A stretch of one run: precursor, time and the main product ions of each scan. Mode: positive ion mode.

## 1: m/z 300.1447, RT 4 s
283.1537 | 100 / 282.2065 | 86 / 264.9152 | 16 / 255.1198 | 15 / 209.9996 | 14 / 241.1159 | 13 / 242.0025 | 11 / 258.9314 | 10 / 240.2990 | 10 / 215.0340 | 10 / 146.0280 | 9 / 205.2499 | 9 / 218.0884 | 9 / 268.1123 | 8 / 200.2097 | 7 / 218.9397 | 7 / 258.3268 | 5 / 243.0557 | 5 / 226.1164 | 5 / 164.9881 | 4 / 256.9633 | 4 / 212.1640 | 4

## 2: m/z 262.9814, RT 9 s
132.1406 | 100 / 245.1065 | 78 / 105.0456 | 20 / 180.9901 | 15 / 235.1572 | 8 / 207.1682 | 4

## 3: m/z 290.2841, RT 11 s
273.1725 | 100 / 272.2637 | 16 / 204.2263 | 9 / 248.9354 | 8 / 255.3172 | 7 / 232.1335 | 7 / 177.1694 | 7 / 207.0671 | 6 / 185.1300 | 6 / 270.9047 | 5 / 231.1768 | 5 / 187.0472 | 5 / 274.3083 | 4 / 206.1284 | 4

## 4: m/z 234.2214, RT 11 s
234.2218 | 100 / 128.9536 | 21

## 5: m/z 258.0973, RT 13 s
240.2103 | 100 / 241.1348 | 43 / 198.1349 | 25 / 216.9722 | 23 / 141.9944 | 18 / 160.1768 | 15 / 234.9082 | 14 / 153.0603 | 10 / 216.1754 | 9 / 137.9534 | 8 / 155.1690 | 8 / 171.1945 | 6 / 220.1610 | 6 / 151.0923 | 5 / 124.9993 | 5 / 126.1419 | 5 / 214.0848 | 4

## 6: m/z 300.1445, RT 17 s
282.1790 | 100 / 283.2561 | 34 / 242.2072 | 24 / 240.2582 | 13 / 241.1927 | 12 / 291.7990 | 11 / 163.9403 | 8 / 82.1106 | 8 / 197.1830 | 7 / 265.1591 | 6 / 215.0195 | 6 / 226.2299 | 5

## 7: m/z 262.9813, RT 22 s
132.1700 | 100 / 245.2050 | 48 / 105.0092 | 30 / 221.2500 | 10 / 203.2566 | 7 / 181.0450 | 6 / 159.1598 | 6 / 129.0530 | 5 / 244.2558 | 4 / 175.1809 | 4

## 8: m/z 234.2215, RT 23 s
234.2217 | 100 / 128.9535 | 20

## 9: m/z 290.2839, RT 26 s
273.1129 | 100 / 272.3426 | 55 / 204.9924 | 42 / 227.1799 | 31 / 169.1176 | 22 / 128.9415 | 17 / 231.9748 | 15 / 204.1249 | 11 / 192.1930 | 8 / 248.9559 | 8 / 230.2026 | 6 / 205.8586 | 6 / 171.1963 | 5 / 209.0328 | 4

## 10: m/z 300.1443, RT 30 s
282.2349 | 100 / 283.2494 | 53 / 241.1576 | 16 / 168.1690 | 15 / 257.1718 | 13 / 258.2546 | 12 / 239.1782 | 11 / 255.7491 | 9 / 215.9969 | 8 / 242.2481 | 8 / 272.2802 | 8 / 264.9973 | 7 / 277.8025 | 6

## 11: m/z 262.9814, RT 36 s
132.0765 | 100 / 245.2124 | 35 / 105.0235 | 12 / 205.1367 | 7 / 165.0125 | 6 / 221.2130 | 5 / 255.0523 | 4 / 191.0934 | 4

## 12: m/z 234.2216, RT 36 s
234.2217 | 100 / 128.9535 | 21

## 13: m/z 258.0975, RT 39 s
240.2599 | 100 / 241.1530 | 82 / 215.9672 | 15 / 217.0406 | 11 / 110.9773 | 8 / 187.0587 | 8 / 199.0602 | 7 / 214.2302 | 5

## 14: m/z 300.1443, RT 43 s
282.2516 | 100 / 283.1449 | 62 / 240.8839 | 18 / 280.3475 | 10 / 288.0382 | 9 / 265.0797 | 9 / 254.2193 | 8 / 156.9757 | 7 / 267.0940 | 6 / 276.8997 | 5 / 164.9044 | 5 / 264.2416 | 4 / 199.2326 | 4

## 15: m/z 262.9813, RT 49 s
132.1290 | 100 / 245.2430 | 62 / 105.0395 | 20 / 203.2490 | 16 / 164.9702 | 13 / 205.0194 | 7 / 219.2551 | 6 / 222.0123 | 6 / 240.0804 | 6 / 137.1417 | 5

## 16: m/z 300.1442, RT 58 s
282.2932 | 100 / 283.3250 | 91 / 255.2816 | 18 / 253.3015 | 17 / 258.8946 | 16 / 272.2751 | 13 / 281.1883 | 7 / 184.0230 | 7 / 254.2199 | 7 / 240.3046 | 7 / 240.9370 | 6 / 185.9417 | 5 / 204.1109 | 4 / 284.1242 | 4

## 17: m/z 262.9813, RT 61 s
132.1168 | 100 / 245.0986 | 43 / 105.0811 | 17 / 221.0536 | 9 / 205.1164 | 9 / 199.0051 | 8 / 217.2220 | 8 / 227.0981 | 7 / 202.8742 | 7 / 234.9274 | 7 / 164.9308 | 7 / 222.2172 | 6 / 186.1917 | 5 / 174.9935 | 4 / 244.0887 | 4 / 219.0948 | 4

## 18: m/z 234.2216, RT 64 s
234.2217 | 100 / 128.9535 | 21

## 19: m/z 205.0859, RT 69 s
149.0663 | 100 / 146.9728 | 35 / 187.1134 | 31 / 145.0538 | 25 / 164.0573 | 10 / 135.0919 | 9 / 107.1010 | 6 / 177.1702 | 5

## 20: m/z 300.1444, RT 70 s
283.1360 | 100 / 282.1288 | 41 / 242.7666 | 16 / 157.1180 | 14 / 213.2712 | 13 / 215.0234 | 12 / 291.7170 | 10 / 224.1668 | 10 / 278.2660 | 10 / 212.2536 | 10 / 140.1362 | 8 / 258.1622 | 8 / 237.9561 | 7 / 197.0785 | 6 / 239.1870 | 6 / 244.2334 | 6 / 185.1584 | 6 / 118.8875 | 5 / 168.2104 | 5 / 191.1784 | 5 / 241.9453 | 5 / 216.1534 | 5

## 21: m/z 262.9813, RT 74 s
132.0439 | 100 / 245.2211 | 37 / 104.9360 | 26 / 204.9999 | 18 / 203.1392 | 12 / 151.1277 | 10 / 217.1360 | 6 / 221.1388 | 5

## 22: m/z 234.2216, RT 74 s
234.2216 | 100 / 128.9535 | 22

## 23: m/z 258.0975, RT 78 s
240.1459 | 100 / 241.1190 | 75 / 198.1943 | 23 / 199.0667 | 21 / 216.9852 | 20 / 85.1093 | 17 / 213.1008 | 16 / 216.1757 | 16 / 184.2151 | 8 / 235.9752 | 8 / 143.1186 | 6 / 223.2529 | 6 / 158.0287 | 4 / 86.1030 | 4

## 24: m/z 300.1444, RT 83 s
283.2558 | 100 / 282.3507 | 56 / 240.2733 | 25 / 241.1752 | 15 / 265.3048 | 14 / 213.9978 | 13 / 178.8804 | 8 / 225.2720 | 7 / 217.9373 | 6 / 242.1276 | 6 / 157.8012 | 6 / 146.1934 | 5 / 258.2543 | 5 / 230.0312 | 5 / 259.1591 | 4 / 157.0458 | 4

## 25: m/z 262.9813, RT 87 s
132.1475 | 100 / 245.2324 | 37 / 105.0370 | 19 / 227.2580 | 13 / 204.0956 | 10 / 189.1336 | 10 / 175.2125 | 7 / 170.0681 | 6 / 149.1332 | 6 / 220.1081 | 5 / 244.0049 | 5 / 125.1134 | 5 / 246.1082 | 5 / 237.0323 | 5

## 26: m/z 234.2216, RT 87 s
234.2217 | 100 / 128.9536 | 21

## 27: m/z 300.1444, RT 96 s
283.2788 | 100 / 282.2380 | 69 / 268.3295 | 10 / 264.2206 | 10 / 240.2000 | 10 / 244.8464 | 10 / 266.1041 | 9 / 273.2306 | 8 / 80.9236 | 8 / 241.2787 | 8 / 258.9383 | 7 / 183.2012 | 7 / 229.1931 | 7 / 275.2420 | 7 / 200.2370 | 5

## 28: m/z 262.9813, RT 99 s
132.0576 | 100 / 245.1498 | 36 / 105.0638 | 32 / 246.2072 | 14 / 180.9245 | 7 / 177.1171 | 6 / 217.1494 | 6 / 202.9798 | 6 / 221.0546 | 5 / 235.9562 | 5

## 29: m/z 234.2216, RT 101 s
234.2216 | 100 / 128.9535 | 26

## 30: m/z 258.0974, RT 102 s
258.0988 | 100 / 142.1589 | 4 / 143.1630 | 1 / 186.0577 | 1 / 199.9739 | 1

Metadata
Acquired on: LTQ Velos ETD
Study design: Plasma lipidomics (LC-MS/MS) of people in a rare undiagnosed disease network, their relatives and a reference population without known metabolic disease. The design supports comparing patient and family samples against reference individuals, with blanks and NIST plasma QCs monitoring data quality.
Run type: pooled QC
Method: LC-MS/MS lipidomics positive mode
Data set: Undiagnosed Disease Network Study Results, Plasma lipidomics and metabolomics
